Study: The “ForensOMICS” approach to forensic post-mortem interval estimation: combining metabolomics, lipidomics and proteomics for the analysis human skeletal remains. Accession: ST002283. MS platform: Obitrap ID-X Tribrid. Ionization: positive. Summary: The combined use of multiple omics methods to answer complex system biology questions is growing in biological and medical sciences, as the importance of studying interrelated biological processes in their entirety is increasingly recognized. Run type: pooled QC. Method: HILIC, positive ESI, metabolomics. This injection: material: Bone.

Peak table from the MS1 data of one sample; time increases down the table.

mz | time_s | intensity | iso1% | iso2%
593.0866 | 311 | 8.9e4 | - | -
583.4086 | 311 | 8.9e4 | - | -
289.0461 | 311 | 6.8e4 | - | -
115.0627 | 311 | 3.6e5 | - | -
249.1062 | 311 | 8.8e4 | - | -
267.1119 | 311 | 7.5e4 | - | -
114.0720 | 312 | 8.8e4 | - | -
114.0812 | 312 | 6.7e4 | - | -
704.5090 | 313 | 3.5e5 | - | -
293.1212 | 313 | 1.7e5 | - | -
534.0510 | 313 | 1.6e5 | - | -
622.1029 | 313 | 1.2e5 | - | -
778.5455 | 313 | 1.1e5 | - | -
552.4821 | 313 | 1.0e5 | - | -
902.1243 | 313 | 9.8e4 | - | -
253.1286 | 313 | 8.9e4 | - | -
924.1371 | 313 | 7.1e4 | - | -
235.9726 | 313 | 6.4e4 | - | -
464.6329 | 313 | 6.2e4 | - | -
537.5339 | 313 | 5.5e4 | - | -
484.3785 | 313 | 5.3e4 | - | -
254.1127 | 313 | 5.3e4 | - | -
174.1231 | 314 | 2.7e5 | - | -
271.1392 | 314 | 1.7e5 | - | -
173.4591 | 314 | 1.3e5 | - | -
384.1987 | 314 | 6.6e4 | - | -
151.1436 | 314 | 1.6e5 | - | -
235.2009 | 316 | 2.9e5 | 12 | -
539.7174 | 316 | 8.5e4 | - | -
945.6488 | 316 | 5.5e4 | - | -
173.4626 | 317 | 6.3e4 | - | -
289.0398 | 318 | 6.0e4 | - | -
583.7428 | 318 | 5.4e4 | - | -
214.1179 | 319 | 2.5e5 | - | -
625.7270 | 319 | 8.6e4 | - | -
636.7786 | 319 | 8.4e4 | - | -
553.0190 | 319 | 6.6e4 | - | -
863.5343 | 319 | 6.5e4 | 29 | -
236.0998 | 319 | 5.9e4 | - | -
390.1745 | 319 | 5.6e4 | - | -
666.4673 | 319 | 5.3e4 | - | -
397.1712 | 319 | 5.1e4 | - | -
226.0792 | 320 | 8.6e4 | - | -
721.5049 | 320 | 7.4e4 | 56 | -
483.1864 | 321 | 5.6e4 | - | -
173.4612 | 322 | 8.6e4 | - | -
492.8153 | 322 | 7.4e4 | - | -
640.7368 | 322 | 7.4e4 | - | -
315.1654 | 322 | 6.2e4 | - | -
171.0758 | 322 | 5.4e4 | - | -
469.8616 | 322 | 5.3e4 | - | -
410.7872 | 322 | 5.3e4 | - | -
105.1098 | 322 | 1.6e5 | - | -
149.0704 | 322 | 9.4e4 | - | -
298.1389 | 322 | 6.7e4 | - | -
583.0737 | 323 | 1.0e5 | - | -
138.0908 | 323 | 9.6e4 | - | -
247.1433 | 323 | 8.6e4 | - | -
286.1864 | 323 | 8.4e4 | - | -
690.9948 | 323 | 6.0e4 | - | -
201.1339 | 323 | 5.7e4 | - | -
337.1472 | 324 | 8.0e4 | - | -
122.0677 | 324 | 5.7e4 | - | -
323.1316 | 325 | 5.5e4 | - | -
126.0545 | 325 | 3.9e5 | - | -
103.8063 | 327 | 6.6e4 | - | -
104.4064 | 328 | 1.3e5 | - | -
777.5424 | 329 | 3.7e5 | - | -
643.4043 | 329 | 3.6e5 | - | -
682.4960 | 329 | 3.5e5 | - | -
948.7171 | 329 | 3.1e5 | 55 | -
904.6909 | 329 | 3.1e5 | - | -
835.5848 | 329 | 3.0e5 | 100 | -
992.7423 | 329 | 2.8e5 | 92 | -
594.4435 | 329 | 2.7e5 | - | -
857.5969 | 329 | 2.7e5 | 56 | -
709.4439 | 329 | 2.6e5 | - | -
860.6646 | 329 | 2.5e5 | - | -
687.9321 | 329 | 2.5e5 | - | -
753.4701 | 329 | 2.5e5 | 81 | -
775.4837 | 329 | 2.4e5 | - | -
731.4563 | 329 | 2.3e5 | 75 | -
832.6332 | 329 | 2.2e5 | - | -
552.6852 | 329 | 2.1e5 | - | -
471.7949 | 329 | 2.1e5 | - | -
608.3831 | 329 | 2.1e5 | - | -
797.4961 | 329 | 2.1e5 | 56 | -
103.8079 | 329 | 2.0e5 | - | -
964.7108 | 329 | 1.9e5 | - | -
902.1243 | 329 | 1.9e5 | - | -
772.6129 | 329 | 1.9e5 | - | -
577.3650 | 329 | 1.9e5 | - | -
539.0484 | 329 | 1.8e5 | - | -
173.4589 | 329 | 1.8e5 | - | -
602.4411 | 329 | 1.7e5 | - | -
696.4358 | 329 | 1.7e5 | - | -
426.2342 | 329 | 1.7e5 | - | -
580.4277 | 329 | 1.6e5 | - | -
756.5329 | 329 | 1.6e5 | - | -
920.6857 | 329 | 1.6e5 | - | -
549.0602 | 329 | 1.5e5 | - | -
599.8806 | 329 | 1.5e5 | - | -
740.4619 | 329 | 1.4e5 | - | -
843.5809 | 329 | 1.3e5 | 92 | -
865.5939 | 329 | 1.3e5 | - | -
568.4774 | 329 | 1.2e5 | - | -
877.6642 | 329 | 1.2e5 | - | -
468.3879 | 329 | 1.2e5 | - | -
453.7844 | 329 | 1.1e5 | - | -
342.1765 | 329 | 1.0e5 | - | -
133.0854 | 329 | 8.0e4 | - | -
429.2447 | 329 | 7.5e4 | - | -
582.3699 | 329 | 7.5e4 | - | -
495.8131 | 329 | 7.4e4 | - | -
139.9873 | 329 | 6.6e4 | - | -
437.2354 | 329 | 6.1e4 | - | -
124.0388 | 329 | 5.8e4 | - | -
325.1495 | 329 | 7.3e4 | - | -
448.2159 | 330 | 9.3e4 | - | -
338.1425 | 330 | 6.7e4 | - | -
104.1030 | 331 | 2.4e5 | - | -
364.1584 | 331 | 1.8e5 | 16 | -
114.0657 | 331 | 1.1e5 | - | -
665.7950 | 331 | 6.2e4 | - | -
104.1125 | 332 | 1.7e5 | - | -
146.0806 | 333 | 1.4e5 | - | -
367.1972 | 333 | 7.3e4 | - | -
308.1205 | 333 | 6.6e4 | - | -
171.1234 | 334 | 8.5e4 | - | -
680.4770 | 334 | 6.9e4 | - | -
173.4599 | 335 | 2.4e5 | - | -
309.1160 | 335 | 9.4e4 | - | -
525.0412 | 335 | 5.5e4 | - | -
217.0811 | 335 | 5.3e4 | - | -
110.0708 | 336 | 9.0e4 | - | -
160.1326 | 337 | 1.2e5 | - | -
887.6072 | 337 | 7.4e4 | - | -
640.4022 | 337 | 5.4e4 | - | -
792.0592 | 337 | 3.7e5 | - | -
194.1169 | 337 | 2.1e5 | - | -
173.4611 | 337 | 1.9e5 | - | -
727.0231 | 337 | 9.1e4 | - | -
258.2055 | 337 | 7.9e4 | - | -
708.5097 | 337 | 6.1e4 | - | -
238.0791 | 337 | 5.8e4 | - | -
568.4765 | 337 | 5.7e4 | - | -
512.4142 | 337 | 5.6e4 | - | -
227.1495 | 342 | 1.5e5 | - | -
128.0814 | 342 | 9.5e4 | - | -
125.0705 | 342 | 8.2e4 | - | -
241.2029 | 342 | 6.6e4 | - | -
413.2137 | 342 | 5.8e4 | - | -
396.1871 | 342 | 5.3e4 | - | -
196.1438 | 342 | 5.2e4 | - | -
498.2661 | 343 | 5.8e4 | - | -
390.1744 | 344 | 1.4e5 | 18 | -
426.2455 | 344 | 6.5e4 | - | -
172.1326 | 344 | 5.5e4 | - | -
137.0453 | 345 | 3.1e5 | - | -
368.1925 | 345 | 2.1e5 | 19 | -
275.0742 | 345 | 9.9e4 | - | -
194.1282 | 346 | 1.3e5 | - | -
621.7683 | 346 | 9.8e4 | - | -
593.0866 | 346 | 7.4e4 | - | -
231.1444 | 347 | 2.8e5 | - | -
190.1180 | 347 | 1.1e5 | - | -
157.1079 | 347 | 1.1e5 | - | -
127.0861 | 347 | 7.5e4 | - | -
214.1179 | 347 | 6.7e4 | - | -
382.2081 | 347 | 5.4e4 | - | -
146.1170 | 348 | 1.4e5 | - | -
356.1920 | 349 | 5.8e4 | - | -
202.1795 | 350 | 3.4e5 | 12 | -
266.1103 | 350 | 5.2e4 | - | -
814.0723 | 351 | 2.6e5 | - | -
524.4506 | 351 | 6.8e4 | - | -
722.5076 | 351 | 5.5e4 | - | -
116.0813 | 352 | 6.4e4 | - | -
858.0980 | 353 | 1.8e5 | - | -
548.7262 | 353 | 1.7e5 | - | -
513.8873 | 353 | 1.6e5 | - | -
118.0858 | 353 | 1.3e5 | - | -
173.4615 | 353 | 1.3e5 | - | -
534.0508 | 353 | 1.2e5 | - | -
721.5048 | 353 | 1.2e5 | - | -
163.1224 | 353 | 1.0e5 | - | -
744.5810 | 353 | 8.6e4 | - | -
469.3597 | 353 | 6.8e4 | 51 | -
924.6383 | 353 | 5.3e4 | - | -
524.7073 | 353 | 6.9e4 | - | -
313.1496 | 354 | 3.1e5 | 20 | -
539.2807 | 354 | 6.6e4 | - | -
115.0861 | 354 | 5.4e4 | - | -
472.7967 | 354 | 5.3e4 | - | -
335.1315 | 354 | 2.9e5 | 13 | -
597.7492 | 354 | 7.0e4 | - | -
198.1229 | 354 | 5.9e4 | - | -
729.5896 | 354 | 5.6e4 | - | -
357.1760 | 354 | 5.5e4 | - | -
369.1764 | 355 | 1.1e5 | 20 | -
